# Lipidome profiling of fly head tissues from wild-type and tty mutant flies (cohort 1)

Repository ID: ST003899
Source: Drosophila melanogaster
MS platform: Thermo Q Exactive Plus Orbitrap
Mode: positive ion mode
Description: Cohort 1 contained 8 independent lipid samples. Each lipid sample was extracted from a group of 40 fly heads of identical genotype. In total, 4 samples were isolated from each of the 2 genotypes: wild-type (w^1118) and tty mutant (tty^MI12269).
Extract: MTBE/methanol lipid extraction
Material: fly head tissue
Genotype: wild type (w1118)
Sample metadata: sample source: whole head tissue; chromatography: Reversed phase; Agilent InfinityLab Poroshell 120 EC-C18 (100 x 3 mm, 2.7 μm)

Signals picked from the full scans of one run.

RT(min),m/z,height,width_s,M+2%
16.60,378.324,2.6e5,12,-
16.60,881.798,1.2e5,10,-
16.60,851.573,7.1e4,5,-
16.61,832.777,1.9e5,7,-
16.61,910.871,1.5e5,10,-
16.62,678.609,1.3e5,5,-
16.62,859.756,1.0e5,11,-
16.63,308.279,1.0e5,18,-
16.63,659.576,1.1e5,8,-
16.63,833.780,8.8e4,10,-
16.63,698.255,8.7e4,11,-
16.63,760.220,6.7e4,5,-
16.65,578.523,4.9e5,13,-
16.65,603.535,3.1e5,12,-
16.65,907.815,1.5e5,11,-
16.65,435.315,8.1e4,25,-
16.66,884.765,7.8e4,5,-
16.66,356.279,7.1e4,6,-
16.66,599.504,6.4e4,5,-
16.67,444.275,3.3e5,133,-
16.67,897.730,1.2e5,10,-
16.67,603.496,6.7e4,5,-
16.67,753.680,6.4e4,16,-
16.67,577.478,5.9e4,7,-
16.68,875.976,1.1e5,10,-
16.68,550.491,7.0e4,12,-
16.68,530.442,5.9e4,6,-
16.69,636.580,1.8e5,9,-
16.69,306.264,7.5e4,15,-
16.69,611.185,7.1e4,15,-
16.69,950.903,3.0e5,10,-
16.69,561.916,1.0e5,5,-
16.69,366.264,9.5e4,17,-
16.70,536.166,6.4e4,15,-
16.71,972.895,4.8e5,11,-
16.71,534.886,8.6e4,21,-
16.71,858.790,8.6e4,11,-
16.72,635.576,4.5e5,10,-
16.72,986.911,4.3e5,11,31
16.72,906.810,1.4e5,4,-
16.72,380.279,9.2e4,11,-
16.72,685.204,7.6e4,13,-
16.72,698.255,6.7e4,25,-
16.72,654.609,5.3e4,11,-
16.73,589.948,1.2e5,7,-
16.73,535.884,1.0e5,22,-
16.73,951.905,9.7e4,8,-
16.73,363.228,8.9e4,3,-
16.73,591.607,6.4e4,7,-
16.74,608.634,1.3e5,13,-
16.74,555.890,9.9e4,4,-
16.74,759.222,7.4e4,4,-
16.74,742.683,7.2e4,22,-
16.74,805.712,6.2e4,18,-
16.75,579.525,1.2e5,15,-
16.75,898.735,6.3e4,10,-
16.75,729.562,5.9e4,22,-
16.75,576.507,5.9e4,6,-
16.77,914.817,3.4e5,11,-
16.77,755.696,7.9e4,18,-
16.77,425.362,5.6e4,22,-
16.78,808.775,2.6e5,11,-
16.78,907.773,1.9e5,8,28
16.78,634.650,1.2e5,10,-
16.78,783.727,8.6e4,11,-
16.78,538.882,7.8e4,9,-
16.79,379.252,4.1e5,326,-
16.79,869.757,3.8e5,10,-
16.79,775.754,1.9e5,10,-
16.79,929.836,1.9e5,9,-
16.79,871.762,1.4e5,10,-
16.79,501.375,8.4e4,11,-
16.79,800.682,7.2e4,11,-
16.79,599.504,6.7e4,18,-
16.79,746.570,5.7e4,7,-
16.79,660.665,5.4e4,11,-
16.80,652.603,4.7e5,15,-
16.80,402.227,1.2e5,15,-
16.80,365.320,9.3e4,20,-
16.80,717.526,8.7e4,9,-
16.80,398.386,8.5e4,10,-
16.80,792.781,7.3e4,11,-
16.80,504.931,5.4e4,7,-
16.81,635.653,5.1e4,4,-
16.82,799.679,1.2e5,17,-
16.82,403.232,8.7e4,23,-
16.82,657.558,6.6e4,14,-
16.83,928.833,2.6e5,9,-
16.83,870.760,2.4e5,14,-
16.83,534.452,1.3e5,8,-
16.83,719.542,8.0e4,16,-
16.83,563.540,6.6e4,8,-
16.83,726.661,5.2e4,22,-
16.84,478.389,3.0e5,344,-
16.84,397.383,2.0e5,14,-
16.84,895.772,1.7e5,10,25
16.84,899.791,6.5e4,27,-
16.86,740.523,9.9e4,8,-
16.86,798.746,8.3e4,11,-
16.87,622.650,9.7e4,10,-
16.87,776.858,8.6e4,13,-
16.87,880.744,7.6e4,8,-
16.87,690.507,5.4e4,11,-
16.88,916.833,5.6e5,23,-
16.88,825.694,1.5e5,31,-
16.88,621.974,1.2e5,27,-
16.88,851.711,1.2e5,26,-
16.88,322.186,6.1e4,10,-
16.88,326.254,5.8e4,8,-
16.88,797.664,5.3e4,10,-
16.90,917.836,4.0e5,21,-
16.90,395.367,2.4e5,12,-
16.90,694.650,2.1e5,10,-
16.90,782.724,1.5e5,11,-
16.90,923.883,1.3e5,8,-
16.90,307.248,9.1e4,23,-
16.90,784.666,5.1e4,6,-
16.90,689.559,5.0e4,15,-
16.91,430.259,4.3e5,276,-
16.91,882.829,2.2e5,10,-
16.91,685.580,8.4e4,10,-
16.91,857.756,8.1e4,9,-
16.91,852.713,7.3e4,11,-
16.91,830.723,6.3e4,17,-
16.91,930.885,5.4e4,11,-
16.92,937.899,1.3e5,9,-
16.92,741.526,5.2e4,12,-
16.93,672.577,3.1e5,11,-
16.93,908.828,5.0e4,13,-
16.94,663.597,2.5e5,6,-
16.94,951.907,7.6e4,8,-
16.94,605.551,7.2e4,9,-
16.95,690.618,1.2e5,11,-
16.95,810.754,1.2e5,15,-
16.95,743.542,7.4e4,17,-
16.95,885.778,1.8e5,10,-
16.95,909.859,9.8e4,8,-
16.95,887.789,8.5e4,18,-
16.95,579.535,7.4e4,11,-
16.95,547.472,5.6e4,13,-
16.96,708.656,5.2e4,5,-
16.96,310.201,5.0e4,41,-
16.97,506.421,2.5e5,321,-
16.97,765.578,5.4e4,30,-
16.98,309.258,4.5e5,10,-
16.98,974.911,3.7e5,12,-
16.98,706.650,3.5e5,12,-
16.98,908.855,3.1e5,11,-
16.98,459.424,9.6e4,136,-
16.98,461.367,8.3e4,8,-
16.98,326.254,6.9e4,4,-
16.98,606.554,5.2e4,9,-
16.98,433.331,5.1e4,9,-
16.99,884.776,4.8e5,11,-
16.99,886.822,3.1e5,12,19
16.99,988.927,2.6e5,10,22
16.99,942.849,1.0e5,7,-
16.99,378.358,6.3e4,13,-
16.99,420.296,5.1e4,306,-
16.99,782.650,5.1e4,20,-
17.01,911.794,7.2e4,8,-
17.01,796.739,2.0e5,7,-
17.02,707.653,1.8e5,11,-
17.02,868.824,1.5e5,11,-
17.02,692.634,1.5e5,17,-
17.02,691.622,6.5e4,11,-
17.03,827.711,2.8e5,34,-
17.03,825.773,1.2e5,17,-
17.03,745.557,8.3e4,25,-
17.03,637.592,7.0e4,12,-
17.04,909.788,3.0e5,11,-
17.04,388.342,1.6e5,321,-
17.04,331.002,5.5e4,6,-
17.05,655.622,8.4e4,8,-
17.06,867.821,5.3e5,11,-
17.06,897.788,1.8e5,12,-
17.06,731.578,7.8e4,43,-
17.07,315.123,2.1e5,320,-
17.07,977.931,1.4e5,10,-
17.07,577.498,5.4e4,12,-
17.08,879.742,1.3e5,32,-
17.08,356.280,6.7e4,34,-
17.09,854.729,2.3e5,27,-
17.09,654.619,1.4e5,11,-
17.09,898.789,1.3e5,17,-
17.09,636.665,8.7e4,11,-
17.09,610.650,7.1e4,7,-
17.11,384.370,2.2e5,11,-
17.11,312.277,5.3e4,12,-
17.13,662.681,8.1e4,11,-
17.13,361.184,5.5e4,313,-
17.13,686.201,5.4e4,33,-
17.14,853.726,3.5e5,46,-
17.14,683.644,1.8e5,12,-
17.14,796.739,1.6e5,17,-
17.14,828.714,1.4e5,32,-
17.14,956.864,1.3e5,13,-
17.14,810.754,8.9e4,6,-
17.14,595.942,6.6e4,15,-
17.14,400.254,6.5e4,18,-
